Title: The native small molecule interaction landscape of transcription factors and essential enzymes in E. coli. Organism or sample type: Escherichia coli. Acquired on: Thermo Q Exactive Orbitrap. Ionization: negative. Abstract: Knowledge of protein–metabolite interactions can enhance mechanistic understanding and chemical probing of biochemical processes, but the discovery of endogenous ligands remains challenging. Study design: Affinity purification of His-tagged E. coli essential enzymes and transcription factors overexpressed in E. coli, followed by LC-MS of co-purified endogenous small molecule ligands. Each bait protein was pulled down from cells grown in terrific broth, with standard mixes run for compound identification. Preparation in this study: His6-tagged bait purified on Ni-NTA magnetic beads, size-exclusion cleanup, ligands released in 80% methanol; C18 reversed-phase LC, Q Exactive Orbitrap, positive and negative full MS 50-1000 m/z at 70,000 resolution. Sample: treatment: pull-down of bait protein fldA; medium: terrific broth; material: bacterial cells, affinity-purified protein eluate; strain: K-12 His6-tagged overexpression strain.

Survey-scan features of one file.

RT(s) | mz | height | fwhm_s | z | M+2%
427 | 180.066 | 2.6e4 | 41 | - | -
428 | 371.316 | 7.1e4 | 6 | - | -
428 | 175.115 | 4.8e4 | 31 | - | -
428 | 343.230 | 4.1e4 | 34 | - | -
428 | 307.140 | 3.1e4 | 31 | - | -
428 | 349.186 | 3.0e4 | 21 | - | -
428 | 281.103 | 2.8e4 | 12 | - | -
428 | 214.071 | 2.8e4 | 179 | - | -
429 | 284.974 | 2.8e4 | 29 | - | -
429 | 235.134 | 2.6e4 | 12 | - | -
430 | 169.848 | 6.3e4 | 91 | - | -
430 | 216.087 | 4.5e4 | 90 | - | -
430 | 325.165 | 4.0e4 | 81 | - | -
430 | 157.032 | 3.8e4 | 57 | - | -
430 | 196.061 | 3.7e4 | 58 | - | -
430 | 242.066 | 3.3e4 | 182 | - | -
430 | 297.098 | 3.1e4 | 12 | - | -
430 | 257.066 | 3.1e4 | 10 | - | -
430 | 113.034 | 2.9e4 | 13 | - | -
430 | 136.990 | 2.9e4 | 5 | - | -
430 | 255.160 | 2.7e4 | 10 | - | -
430 | 216.095 | 2.7e4 | 7 | - | -
430 | 112.998 | 2.6e4 | 16 | - | -
430 | 401.218 | 2.6e4 | 10 | - | -
432 | 245.030 | 5.8e4 | 39 | - | -
432 | 297.134 | 5.4e4 | 40 | - | -
432 | 357.174 | 3.7e4 | 7 | - | -
432 | 209.154 | 3.1e4 | 17 | - | -
432 | 369.155 | 3.0e4 | 18 | - | -
433 | 179.055 | 8.9e4 | 10 | - | -
433 | 199.115 | 4.8e4 | 8 | - | -
433 | 297.047 | 4.3e4 | 41 | - | -
433 | 163.087 | 2.8e4 | 18 | - | -
434 | 234.157 | 4.0e4 | 13 | - | -
434 | 362.744 | 3.3e4 | 71 | - | -
434 | 187.115 | 3.3e4 | 31 | - | -
434 | 300.153 | 3.1e4 | 7 | - | -
434 | 226.108 | 2.6e4 | 11 | - | -
435 | 349.130 | 1.1e5 | 6 | - | -
435 | 673.419 | 9.8e4 | 16 | - | -
435 | 500.199 | 8.9e4 | 5 | - | -
435 | 259.819 | 5.2e4 | 80 | - | -
435 | 701.414 | 4.6e4 | 5 | - | -
435 | 671.404 | 4.3e4 | 5 | - | -
435 | 237.113 | 3.4e4 | 10 | - | -
435 | 317.069 | 2.6e4 | 13 | - | -
436 | 409.259 | 1.0e5 | 6 | - | -
436 | 405.065 | 6.6e4 | 10 | - | -
436 | 173.099 | 6.0e4 | 7 | - | -
436 | 119.024 | 3.9e4 | 381 | - | -
436 | 166.993 | 3.7e4 | 39 | - | -
436 | 303.018 | 3.6e4 | 27 | - | -
436 | 227.004 | 3.2e4 | 14 | - | -
439 | 453.285 | 8.3e4 | 5 | - | -
439 | 177.091 | 4.4e4 | 79 | - | -
440 | 175.075 | 9.2e4 | 5 | - | -
440 | 323.169 | 8.9e4 | 8 | - | -
440 | 205.086 | 7.0e4 | 6 | - | -
440 | 192.910 | 5.4e4 | 17 | - | -
440 | 135.080 | 4.5e4 | 33 | - | -
440 | 316.779 | 4.3e4 | 43 | - | -
441 | 497.312 | 1.1e5 | 5 | - | -
442 | 541.338 | 1.0e5 | 5 | - | -
442 | 411.093 | 8.7e4 | 6 | - | -
442 | 229.965 | 4.5e4 | 24 | - | -
442 | 230.945 | 3.3e4 | 37 | - | -
444 | 243.018 | 4.3e4 | 29 | - | -
445 | 196.902 | 5.1e4 | 10 | - | -
445 | 212.834 | 5.0e4 | 72 | - | -
445 | 315.058 | 3.9e4 | 6 | - | -
445 | 401.218 | 3.4e4 | 7 | - | -
445 | 111.007 | 3.4e4 | 7 | - | -
445 | 232.924 | 3.3e4 | 12 | - | -
446 | 411.347 | 5.7e4 | 6 | - | -
446 | 136.039 | 4.0e4 | 19 | - | -
446 | 169.122 | 4.0e4 | 16 | - | -
446 | 153.018 | 3.4e4 | 13 | - | -
446 | 194.988 | 3.3e4 | 23 | - | -
447 | 351.220 | 8.1e4 | 5 | - | -
447 | 273.883 | 7.4e4 | 10 | - | -
447 | 355.176 | 5.8e4 | 38 | - | -
447 | 162.055 | 4.8e4 | 301 | - | -
447 | 285.171 | 4.5e4 | 25 | - | -
447 | 385.223 | 4.4e4 | 30 | - | -
447 | 226.006 | 4.2e4 | 50 | - | -
447 | 284.974 | 4.2e4 | 11 | - | -
447 | 325.129 | 3.6e4 | 22 | - | -
447 | 339.290 | 3.1e4 | 6 | - | -
447 | 235.134 | 3.0e4 | 8 | - | -
448 | 149.096 | 7.8e4 | 8 | - | -
448 | 125.096 | 4.8e4 | 102 | - | -
448 | 175.024 | 3.4e4 | 12 | - | -
450 | 169.016 | 5.2e4 | 59 | - | -
450 | 189.131 | 3.7e4 | 20 | - | -
451 | 223.133 | 6.3e4 | 59 | - | -
451 | 181.035 | 4.7e4 | 8 | - | -
452 | 402.006 | 1.0e5 | 6 | - | -
452 | 468.243 | 8.2e4 | 7 | - | -
452 | 337.184 | 6.3e4 | 8 | - | -
452 | 214.832 | 5.9e4 | 69 | - | -
452 | 393.213 | 3.3e4 | 16 | - | -
452 | 130.058 | 3.0e4 | 7 | - | -
452 | 173.117 | 3.0e4 | 6 | - | -
453 | 132.899 | 1.1e5 | 47 | - | -
453 | 335.171 | 8.5e4 | 71 | - | -
453 | 708.454 | 8.0e4 | 7 | - | -
453 | 137.891 | 8.0e4 | 44 | - | -
453 | 375.024 | 7.8e4 | 25 | - | -
453 | 733.454 | 7.7e4 | 6 | - | -
453 | 127.896 | 6.9e4 | 100 | - | -
453 | 409.166 | 6.6e4 | 6 | - | -
453 | 349.186 | 6.2e4 | 65 | - | -
453 | 257.066 | 5.0e4 | 42 | - | -
453 | 149.955 | 4.9e4 | 130 | - | -
453 | 339.145 | 4.2e4 | 14 | - | -
453 | 309.170 | 3.9e4 | 10 | - | -
453 | 403.233 | 3.7e4 | 28 | - | -
454 | 297.279 | 6.8e4 | 7 | - | -
454 | 194.045 | 4.8e4 | 96 | - | -
454 | 146.986 | 3.4e4 | 7 | - | -
456 | 451.379 | 5.6e4 | 5 | - | -
457 | 133.065 | 5.7e4 | 12 | - | -
457 | 164.060 | 5.2e4 | 14 | - | -
458 | 130.086 | 3.9e4 | 14 | - | -
459 | 200.055 | 7.3e4 | 80 | - | -
459 | 174.954 | 5.3e4 | 28 | - | -
459 | 355.140 | 4.7e4 | 22 | - | -
459 | 231.050 | 4.3e4 | 24 | - | -
459 | 247.118 | 4.3e4 | 17 | - | -
459 | 112.039 | 3.8e4 | 11 | - | -
459 | 391.198 | 3.8e4 | 17 | - | -
459 | 194.988 | 3.3e4 | 10 | - | -
459 | 383.207 | 3.2e4 | 11 | - | -
460 | 470.261 | 1.1e5 | 20 | - | -
460 | 439.125 | 8.6e4 | 5 | - | -
460 | 313.238 | 8.0e4 | 13 | - | -
460 | 341.180 | 6.0e4 | 5 | - | -
460 | 244.119 | 5.4e4 | 64 | - | -
460 | 247.082 | 5.1e4 | 96 | - | -
460 | 172.060 | 4.8e4 | 119 | - | -
460 | 265.033 | 4.1e4 | 17 | - | -
460 | 123.080 | 3.7e4 | 11 | - | -
462 | 478.293 | 9.8e4 | 5 | - | -
462 | 219.087 | 6.7e4 | 170 | - | -
462 | 196.061 | 4.3e4 | 31 | - | -
462 | 203.147 | 3.7e4 | 11 | - | -
463 | 509.420 | 5.4e4 | 12 | - | -
465 | 196.884 | 3.5e4 | 7 | - | -
466 | 252.058 | 8.7e4 | 5 | - | -
466 | 253.056 | 7.4e4 | 5 | - | -
466 | 453.394 | 5.7e4 | 6 | - | -
466 | 225.025 | 3.7e4 | 11 | - | -
466 | 197.154 | 3.3e4 | 7 | - | -
468 | 247.009 | 6.5e4 | 109 | - | -
468 | 471.261 | 5.3e4 | 26 | - | -
468 | 132.867 | 5.2e4 | 38 | - | -
468 | 361.186 | 5.0e4 | 61 | - | -
468 | 227.055 | 4.7e4 | 84 | - | -
468 | 363.202 | 4.1e4 | 11 | - | -
468 | 551.176 | 3.8e4 | 22 | - | -
469 | 353.215 | 9.3e4 | 8 | - | -
469 | 136.039 | 4.5e4 | 29 | - | -
469 | 289.093 | 4.2e4 | 23 | - | -
469 | 498.256 | 4.2e4 | 18 | - | -
469 | 169.122 | 3.6e4 | 14 | - | -
470 | 405.213 | 6.4e4 | 60 | - | -
470 | 216.087 | 6.3e4 | 42 | - | -
470 | 399.238 | 5.0e4 | 26 | - | -
470 | 431.228 | 4.9e4 | 48 | - | -
470 | 475.178 | 4.8e4 | 26 | - | -
470 | 407.229 | 4.7e4 | 40 | - | -
470 | 417.212 | 4.7e4 | 7 | - | -
470 | 401.218 | 4.4e4 | 24 | - | -
470 | 232.090 | 4.1e4 | 26 | - | -
470 | 223.097 | 4.0e4 | 10 | - | -
470 | 163.039 | 3.7e4 | 22 | - | -
470 | 152.985 | 3.6e4 | 12 | - | -
471 | 364.270 | 1.1e5 | 13 | - | -
471 | 202.071 | 5.6e4 | 144 | - | -
472 | 167.037 | 6.1e4 | 7 | - | -
474 | 230.945 | 4.9e4 | 32 | - | -
474 | 195.065 | 3.9e4 | 10 | - | -
474 | 281.102 | 3.4e4 | 8 | - | -
474 | 173.117 | 3.3e4 | 12 | - | -
475 | 125.899 | 1.0e5 | 25 | - | -
475 | 138.018 | 5.4e4 | 97 | - | -
475 | 158.045 | 4.4e4 | 55 | - | -
476 | 137.096 | 3.9e4 | 12 | - | -
476 | 130.086 | 3.8e4 | 13 | - | -
477 | 244.997 | 6.6e4 | 30 | - | -
477 | 345.246 | 6.2e4 | 42 | - | -
477 | 245.030 | 4.1e4 | 7 | - | -
477 | 283.082 | 3.9e4 | 30 | - | -
477 | 247.118 | 3.6e4 | 12 | - | -
478 | 261.189 | 4.9e4 | 10 | - | -
478 | 144.054 | 3.9e4 | 28 | - | -
478 | 383.244 | 3.6e4 | 11 | - | -
481 | 317.037 | 6.3e4 | 28 | - | -
482 | 481.426 | 1.0e5 | 10 | - | -
482 | 389.076 | 5.1e4 | 25 | - | -
